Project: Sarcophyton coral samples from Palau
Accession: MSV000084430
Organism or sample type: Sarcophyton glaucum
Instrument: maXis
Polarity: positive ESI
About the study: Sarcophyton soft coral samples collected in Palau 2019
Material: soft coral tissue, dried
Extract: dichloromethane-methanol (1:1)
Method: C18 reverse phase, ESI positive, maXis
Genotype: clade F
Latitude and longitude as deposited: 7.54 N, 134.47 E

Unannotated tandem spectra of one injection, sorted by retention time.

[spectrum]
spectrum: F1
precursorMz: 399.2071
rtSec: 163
mass	rel_int [%]
119.057	0.5
143.057	0.6
145.077	0.5
185.110	0.7
199.094	0.6
243.118	1.0
303.145	1.8
337.165	1.1
339.134	0.6
339.183	10.5
340.189	3.1
341.197	1.9
357.194	1.6
399.207	100.0

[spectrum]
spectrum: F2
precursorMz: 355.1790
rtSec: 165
mass	rel_int [%]
93.038	7.7
105.040	8.2
133.073	6.7
134.080	5.7
145.076	7.7
149.073	6.4
154.056	6.5
171.097	8.0
211.092	5.9
337.166	20.3
338.181	7.1
339.184	20.6
353.200	6.2
355.179	100.0

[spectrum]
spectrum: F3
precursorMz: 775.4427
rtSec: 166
mass	rel_int [%]
339.181	2.2
355.185	3.0
385.154	2.7
385.191	5.3
387.165	3.7
397.169	2.3
398.194	2.2
399.206	100.0
400.210	28.9
401.211	6.7
403.172	3.0
413.159	2.2
415.202	19.8
416.199	5.2

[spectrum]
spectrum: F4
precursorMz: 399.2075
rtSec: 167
mass	rel_int [%]
81.036	3.7
91.020	2.6
105.045	2.7
109.032	3.8
115.930	3.8
133.074	3.7
145.081	2.6
206.907	4.2
291.115	3.1
339.182	18.0
340.182	6.4
341.194	7.6
355.183	3.7
399.207	100.0

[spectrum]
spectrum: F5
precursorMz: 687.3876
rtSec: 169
mass	rel_int [%]
337.167	7.6
339.144	2.8
339.184	5.7
353.164	6.3
355.179	100.0
356.182	14.2
357.157	3.5
357.194	24.6
358.195	3.0
369.156	5.4
369.196	4.1
371.174	31.1
372.179	8.6
373.190	9.9

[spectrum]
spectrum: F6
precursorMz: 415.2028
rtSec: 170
mass	rel_int [%]
209.112	9.0
327.148	9.2
337.167	52.3
338.169	23.0
353.161	20.7
354.168	15.1
355.178	100.0
356.185	18.9
357.191	17.0
397.189	25.0
398.189	13.5
413.186	31.8
413.225	16.1
415.200	69.6

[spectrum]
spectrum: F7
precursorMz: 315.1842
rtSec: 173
mass	rel_int [%]
105.039	100.0
119.057	85.0
131.058	75.2
133.074	58.0
143.060	76.9
145.076	96.8
147.091	68.0
157.076	70.9
159.056	65.7
169.079	76.1
181.079	79.7
183.095	78.5
185.112	59.3
195.097	58.9

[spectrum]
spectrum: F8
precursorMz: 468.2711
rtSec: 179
mass	rel_int [%]
166.060	8.0
194.108	9.6
234.129	16.8
235.135	3.8
262.176	4.0
333.231	5.7
404.271	100.0
405.274	28.3
406.278	2.9
453.245	3.7
468.271	65.7

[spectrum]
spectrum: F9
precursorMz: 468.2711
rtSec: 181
mass	rel_int [%]
126.038	2.5
166.061	10.1
194.107	12.6
234.131	18.7
235.132	2.2
262.174	5.4
333.230	7.4
404.270	100.0
405.273	25.3
406.273	2.8
453.245	5.2
468.271	61.4

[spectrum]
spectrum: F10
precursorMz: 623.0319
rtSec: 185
mass	rel_int [%]
289.929	6.6
331.943	8.4
351.951	7.3
393.964	17.1
413.969	8.1
415.968	7.7
455.981	16.0
457.982	4.6
475.990	14.6
477.984	30.3
540.003	75.9
541.007	8.7
558.016	23.8
623.032	100.0

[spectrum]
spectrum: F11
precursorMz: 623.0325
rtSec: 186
mass	rel_int [%]
289.930	5.2
331.944	7.2
351.950	7.6
393.963	15.9
413.970	11.8
415.965	10.2
455.983	12.4
457.980	5.2
475.990	18.9
477.986	31.0
540.004	86.2
541.006	9.1
558.015	27.7
623.032	100.0

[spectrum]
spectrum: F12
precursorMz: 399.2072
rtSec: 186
mass	rel_int [%]
93.037	1.4
115.930	1.5
144.056	12.0
157.073	1.6
337.165	1.4
339.151	4.4
339.183	19.9
340.188	5.7
341.160	1.6
341.199	4.2
353.168	1.5
355.149	1.3
397.190	19.4
399.207	100.0

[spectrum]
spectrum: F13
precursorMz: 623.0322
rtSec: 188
mass	rel_int [%]
289.930	5.7
331.942	7.2
351.948	6.5
393.966	19.3
413.973	8.8
415.967	12.7
455.983	17.6
457.977	5.2
475.989	16.0
477.986	26.2
540.004	80.1
541.006	8.9
558.015	24.9
623.033	100.0

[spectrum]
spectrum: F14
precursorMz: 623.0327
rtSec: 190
mass	rel_int [%]
289.932	4.7
331.944	10.6
351.951	6.8
393.964	19.3
413.972	12.0
415.967	12.1
455.981	16.0
457.980	5.8
475.989	19.8
477.986	33.5
540.005	83.0
541.005	9.6
558.016	29.1
623.032	100.0

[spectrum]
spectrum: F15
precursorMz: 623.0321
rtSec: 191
mass	rel_int [%]
289.931	6.4
331.943	10.6
351.951	6.8
393.963	17.8
413.972	15.5
415.966	11.0
455.982	17.4
457.978	6.5
475.991	18.3
477.987	34.5
540.004	96.8
541.006	10.2
558.014	31.7
623.030	100.0

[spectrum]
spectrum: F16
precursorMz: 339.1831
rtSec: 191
mass	rel_int [%]
93.037	8.2
125.070	15.6
131.058	8.1
143.060	13.8
147.092	15.8
159.092	20.4
171.094	8.7
189.109	8.6
190.113	9.5
225.149	10.9
229.898	8.3
242.943	8.8
337.154	10.4
339.181	100.0

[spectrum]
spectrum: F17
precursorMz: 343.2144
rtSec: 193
mass	rel_int [%]
93.037	4.9
119.057	4.5
121.072	7.9
129.040	4.8
133.034	4.9
133.073	5.7
157.078	10.0
159.093	9.7
163.052	4.5
163.087	5.2
175.126	5.5
213.074	4.5
341.199	54.2
343.214	100.0

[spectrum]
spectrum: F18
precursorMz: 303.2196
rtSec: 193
mass	rel_int [%]
81.035	49.3
93.038	46.6
105.039	83.5
107.055	45.6
119.056	74.4
121.072	68.9
131.059	53.0
133.075	87.5
145.075	100.0
147.091	62.1
157.077	52.1
159.093	73.8
173.111	54.1
199.127	45.9

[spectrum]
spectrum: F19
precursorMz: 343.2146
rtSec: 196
mass	rel_int [%]
79.018	6.7
107.054	12.9
119.057	13.2
123.051	9.1
143.059	8.4
147.093	7.9
157.079	8.8
159.093	11.7
185.114	7.1
187.089	7.4
229.142	8.3
252.250	7.7
341.198	50.5
343.214	100.0

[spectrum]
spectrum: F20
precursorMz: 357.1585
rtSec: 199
mass	rel_int [%]
119.057	2.7
121.035	2.4
143.060	2.6
145.077	3.6
155.061	2.6
157.078	3.4
169.079	3.0
195.097	2.7
257.141	4.1
297.134	100.0
298.137	17.2
315.142	3.4
355.180	6.8
357.158	80.8

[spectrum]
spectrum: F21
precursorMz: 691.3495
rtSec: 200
mass	rel_int [%]
297.134	19.3
298.137	3.6
355.178	3.0
357.158	100.0
358.162	22.4
359.165	2.9

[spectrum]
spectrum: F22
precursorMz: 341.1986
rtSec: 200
mass	rel_int [%]
84.925	6.4
91.020	8.1
95.013	6.5
105.035	6.3
131.057	9.6
135.090	7.7
145.074	7.2
157.078	10.9
158.081	6.4
159.093	7.5
161.073	13.6
175.088	7.6
339.187	29.4
341.197	100.0

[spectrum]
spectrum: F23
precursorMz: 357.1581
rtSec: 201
mass	rel_int [%]
119.057	2.9
131.059	2.8
143.059	3.1
145.076	4.2
157.079	2.9
169.078	3.3
197.112	3.0
239.129	2.7
257.138	3.7
297.133	100.0
298.138	14.6
315.143	3.5
355.178	10.5
357.158	77.5

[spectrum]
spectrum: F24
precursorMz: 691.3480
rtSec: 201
mass	rel_int [%]
297.134	21.4
298.137	4.0
355.178	7.7
356.182	2.2
357.158	100.0
358.162	23.5
359.164	3.3

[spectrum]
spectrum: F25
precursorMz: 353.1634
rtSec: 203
mass	rel_int [%]
97.030	23.5
105.040	35.4
107.055	63.4
121.073	44.0
135.059	25.5
145.075	26.0
156.076	24.4
157.076	41.3
159.096	26.9
164.058	25.5
171.094	25.5
337.175	44.3
351.127	23.8
353.166	100.0

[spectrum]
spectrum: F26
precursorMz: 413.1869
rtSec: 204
mass	rel_int [%]
79.020	3.2
126.037	3.0
171.097	2.9
179.069	2.9
309.170	11.2
351.142	3.2
353.163	66.9
354.165	16.9
355.180	18.0
356.189	3.6
357.194	3.0
369.199	8.7
411.171	4.3
413.187	100.0

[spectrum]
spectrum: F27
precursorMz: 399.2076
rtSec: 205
mass	rel_int [%]
93.037	6.1
105.039	7.7
109.070	9.1
147.092	15.6
159.093	5.7
197.112	6.7
297.135	10.0
339.182	49.7
340.189	14.6
341.202	18.4
357.198	13.8
381.197	8.3
397.194	14.7
399.207	100.0

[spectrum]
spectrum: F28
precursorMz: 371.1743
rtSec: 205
mass	rel_int [%]
119.057	3.6
147.092	3.7
157.077	4.1
159.058	4.2
175.090	3.7
217.069	4.5
271.120	5.2
329.200	3.9
339.150	4.1
343.181	3.5
353.152	3.9
369.161	20.0
369.195	11.8
371.175	100.0

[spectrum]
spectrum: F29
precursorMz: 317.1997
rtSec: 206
mass	rel_int [%]
105.039	89.1
107.055	79.2
119.056	100.0
131.058	75.8
133.075	99.1
135.053	53.6
143.060	63.4
145.075	72.2
147.093	72.1
157.077	75.3
159.093	95.5
161.072	72.7
169.079	58.0
183.096	52.8

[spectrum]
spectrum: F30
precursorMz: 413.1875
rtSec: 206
mass	rel_int [%]
93.038	7.9
119.059	8.6
131.057	13.5
157.080	7.9
165.066	8.2
185.072	8.4
309.173	16.7
353.161	62.8
354.163	12.3
355.177	37.8
357.199	12.1
373.190	14.6
381.164	8.7
413.189	100.0

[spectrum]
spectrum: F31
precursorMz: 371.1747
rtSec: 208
mass	rel_int [%]
105.041	8.0
133.072	20.5
135.055	7.7
165.112	5.9
177.070	6.6
185.077	5.9
197.030	6.1
202.116	5.9
209.108	6.0
211.127	6.0
327.147	9.7
355.183	6.5
369.193	17.9
371.174	100.0

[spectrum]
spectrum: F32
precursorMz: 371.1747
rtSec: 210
mass	rel_int [%]
105.038	6.1
133.075	7.7
135.092	4.7
147.055	5.1
157.078	5.9
177.070	4.8
185.074	6.4
201.104	4.5
327.147	6.6
355.176	5.7
355.945	5.2
369.158	10.5
369.199	8.9
371.174	100.0

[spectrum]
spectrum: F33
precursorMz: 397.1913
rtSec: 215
mass	rel_int [%]
105.040	2.4
143.059	2.3
159.094	2.3
215.124	2.7
279.120	2.7
319.155	4.0
337.167	13.0
338.143	7.1
339.146	27.1
339.181	6.8
340.150	6.9
357.193	2.6
379.180	5.4
397.191	100.0

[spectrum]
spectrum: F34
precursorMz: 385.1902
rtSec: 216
mass	rel_int [%]
95.053	14.6
119.056	12.4
129.042	10.1
133.075	15.8
147.093	16.0
171.095	15.5
199.127	12.2
307.156	70.1
308.159	15.9
325.170	16.7
367.180	96.2
368.180	21.0
383.210	11.0
385.192	100.0

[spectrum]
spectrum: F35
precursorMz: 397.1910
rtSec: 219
mass	rel_int [%]
105.038	2.4
131.059	2.2
157.078	2.3
171.093	3.3
181.081	2.3
208.190	3.7
319.155	3.4
337.167	14.6
338.171	2.7
339.146	2.8
339.180	4.9
355.177	4.2
379.181	4.5
397.191	100.0

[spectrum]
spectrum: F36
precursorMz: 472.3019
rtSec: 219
mass	rel_int [%]
152.044	2.4
166.060	2.2
249.203	6.2
251.183	4.1
308.259	2.5
337.261	9.6
392.305	8.3
408.302	100.0
409.305	26.7
410.312	2.8
457.278	4.2
472.303	86.0

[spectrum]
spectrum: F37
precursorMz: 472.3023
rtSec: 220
mass	rel_int [%]
108.020	5.8
135.090	3.3
249.202	8.9
251.179	3.0
307.255	3.2
337.260	4.8
346.262	5.2
364.278	4.0
392.305	9.5
393.310	2.7
408.302	100.0
409.305	24.4
410.306	6.2
472.303	76.7

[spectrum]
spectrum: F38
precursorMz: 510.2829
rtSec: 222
mass	rel_int [%]
166.060	13.9
234.130	24.7
236.121	8.5
268.115	6.1
304.189	4.2
375.241	4.0
386.259	51.9
387.263	12.6
446.283	98.2
447.286	30.1
448.289	5.1
450.259	17.3
451.262	4.9
510.282	100.0

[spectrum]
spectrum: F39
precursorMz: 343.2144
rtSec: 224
mass	rel_int [%]
95.016	5.3
105.037	10.9
107.054	7.3
119.057	6.8
123.087	6.8
133.072	10.6
135.054	5.4
145.074	13.3
147.092	6.6
159.096	6.5
240.215	9.2
327.216	5.6
341.199	41.3
343.214	100.0

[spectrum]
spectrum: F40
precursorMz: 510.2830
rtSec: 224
mass	rel_int [%]
140.043	6.2
166.062	18.7
234.129	23.4
236.120	6.1
371.143	12.5
386.259	49.8
387.260	13.8
389.157	6.2
399.211	7.6
446.283	78.4
447.287	35.7
450.263	18.9
451.264	8.2
510.282	100.0

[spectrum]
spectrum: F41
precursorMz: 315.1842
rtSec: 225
mass	rel_int [%]
105.039	88.0
107.055	59.7
119.057	100.0
131.058	92.3
133.074	81.3
143.059	58.0
145.076	78.5
157.077	84.1
161.073	89.1
163.052	77.3
171.094	87.1
177.069	84.7
197.112	61.3
211.130	59.6

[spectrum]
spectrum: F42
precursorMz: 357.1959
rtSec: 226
mass	rel_int [%]
93.037	13.5
119.055	15.4
131.058	15.3
133.074	14.9
145.075	15.2
155.062	11.8
157.078	38.5
169.078	12.8
181.080	19.7
183.095	12.5
195.097	13.5
297.176	12.2
355.178	100.0
357.192	44.7

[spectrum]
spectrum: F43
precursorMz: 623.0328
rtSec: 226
mass	rel_int [%]
289.930	4.8
331.946	8.3
351.954	4.2
393.963	14.0
413.970	9.3
415.967	8.2
455.984	14.2
457.977	5.5
475.989	14.4
477.986	28.5
540.004	78.5
541.006	9.2
558.014	26.2
623.031	100.0

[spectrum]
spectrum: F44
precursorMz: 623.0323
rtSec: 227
mass	rel_int [%]
289.929	4.9
331.942	6.7
351.950	6.3
393.963	18.8
413.972	11.9
415.967	11.6
455.982	17.5
457.980	4.6
475.989	18.4
477.984	34.4
540.004	83.6
541.002	8.4
558.015	27.1
623.031	100.0

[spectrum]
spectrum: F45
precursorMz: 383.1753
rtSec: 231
mass	rel_int [%]
105.038	8.9
107.054	11.2
133.074	8.5
145.023	8.1
145.078	12.3
159.094	8.6
183.093	7.6
189.106	8.9
195.096	9.0
323.151	81.9
324.154	14.6
325.197	8.3
341.194	23.1
383.175	100.0

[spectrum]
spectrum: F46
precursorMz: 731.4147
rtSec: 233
mass	rel_int [%]
337.167	4.4
355.179	14.8
356.183	3.7
357.194	5.2
381.196	4.2
397.192	6.4
399.207	100.0
400.211	25.0
401.214	4.1

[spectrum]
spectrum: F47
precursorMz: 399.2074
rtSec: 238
mass	rel_int [%]
105.037	4.6
119.056	3.6
159.093	4.1
281.138	6.8
321.172	18.5
322.176	4.0
337.162	3.3
339.184	32.2
340.186	7.3
341.197	7.8
381.195	18.5
382.198	3.8
397.190	13.7
399.207	100.0

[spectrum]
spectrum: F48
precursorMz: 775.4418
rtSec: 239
mass	rel_int [%]
339.181	4.0
381.197	3.4
385.189	3.5
386.192	2.0
397.191	10.8
398.192	2.7
399.207	100.0
400.210	26.4
401.217	7.5
402.219	2.0
457.218	3.6

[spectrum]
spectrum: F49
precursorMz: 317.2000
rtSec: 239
mass	rel_int [%]
105.039	90.8
107.054	79.8
119.057	100.0
121.073	71.5
131.058	85.0
133.073	81.5
143.061	72.4
145.076	98.4
157.076	66.4
159.094	82.0
169.078	75.6
171.095	79.0
183.096	66.1
197.112	84.8

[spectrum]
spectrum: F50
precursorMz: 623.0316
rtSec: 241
mass	rel_int [%]
289.929	5.4
331.944	9.3
351.950	7.3
393.964	17.1
413.970	10.8
415.965	9.9
455.983	15.6
457.979	5.3
475.991	18.0
477.986	26.6
540.004	84.5
541.007	9.9
558.015	22.3
623.032	100.0

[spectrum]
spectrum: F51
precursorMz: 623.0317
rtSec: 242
mass	rel_int [%]
269.923	4.1
289.929	4.3
331.944	10.5
351.949	4.5
393.964	20.4
413.970	8.3
415.967	7.0
455.980	13.9
475.990	15.1
477.985	29.5
540.003	81.8
541.008	8.5
558.014	24.7
623.031	100.0

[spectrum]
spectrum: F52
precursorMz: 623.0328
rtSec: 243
mass	rel_int [%]
289.929	5.4
331.943	7.2
351.950	6.4
393.964	15.7
413.971	9.4
415.968	11.3
455.984	18.0
457.979	5.2
475.989	20.2
477.984	30.3
540.003	76.2
541.007	7.3
558.014	27.4
623.032	100.0

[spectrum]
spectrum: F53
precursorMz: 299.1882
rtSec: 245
mass	rel_int [%]
119.057	78.7
131.058	75.6
133.074	90.5
143.059	70.2
145.076	91.2
147.092	55.1
157.076	100.0
159.092	69.0
169.078	80.2
183.095	73.2
185.110	55.9
197.113	81.6
253.180	58.1
299.190	70.5

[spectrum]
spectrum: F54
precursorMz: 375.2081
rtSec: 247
mass	rel_int [%]
111.051	41.0
121.073	60.5
143.060	40.3
145.075	39.1
157.077	38.1
159.093	38.7
161.072	30.2
171.094	31.2
183.095	30.6
185.111	49.4
195.096	45.7
213.109	64.4
297.172	100.0
315.183	43.3

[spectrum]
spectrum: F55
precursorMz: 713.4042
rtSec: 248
mass	rel_int [%]
339.183	100.0
340.187	22.9
341.195	5.6
397.192	48.1
398.195	11.3
399.206	11.8
400.211	2.4

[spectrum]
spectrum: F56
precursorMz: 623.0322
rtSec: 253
mass	rel_int [%]
289.929	4.7
331.945	7.4
351.951	7.6
393.962	19.0
413.972	10.8
415.968	9.1
455.984	13.4
457.978	4.9
475.990	17.5
477.985	31.0
540.004	74.8
541.004	10.7
558.015	29.7
623.031	100.0

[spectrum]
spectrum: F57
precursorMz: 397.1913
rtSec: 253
mass	rel_int [%]
93.039	12.3
105.042	20.5
131.057	16.5
171.094	15.3
305.133	11.9
335.153	16.7
337.166	59.1
338.164	13.5
339.185	96.9
340.185	26.9
355.177	26.8
379.173	19.5
381.186	15.8
397.190	100.0

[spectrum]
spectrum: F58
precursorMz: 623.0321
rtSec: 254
mass	rel_int [%]
289.165	5.1
289.931	5.0
331.943	5.8
393.963	13.7
413.971	10.4
415.968	8.2
455.985	12.5
475.992	15.8
477.986	27.3
478.980	4.7
540.004	70.1
541.008	7.2
558.015	22.7
623.032	100.0

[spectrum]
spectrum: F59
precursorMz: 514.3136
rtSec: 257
mass	rel_int [%]
379.271	9.0
388.273	12.6
390.291	47.8
391.292	13.3
434.318	6.5
448.297	13.1
450.315	71.5
451.319	22.7
452.276	13.0
453.280	7.4
454.290	18.4
499.290	5.8
512.298	13.9
514.315	100.0

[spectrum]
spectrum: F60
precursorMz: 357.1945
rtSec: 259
mass	rel_int [%]
105.040	4.4
107.055	5.5
119.056	6.3
131.058	4.0
133.074	4.2
143.059	6.2
145.075	4.5
157.077	10.7
181.079	4.2
183.097	7.0
185.110	4.2
195.096	6.5
355.179	86.4
357.194	100.0
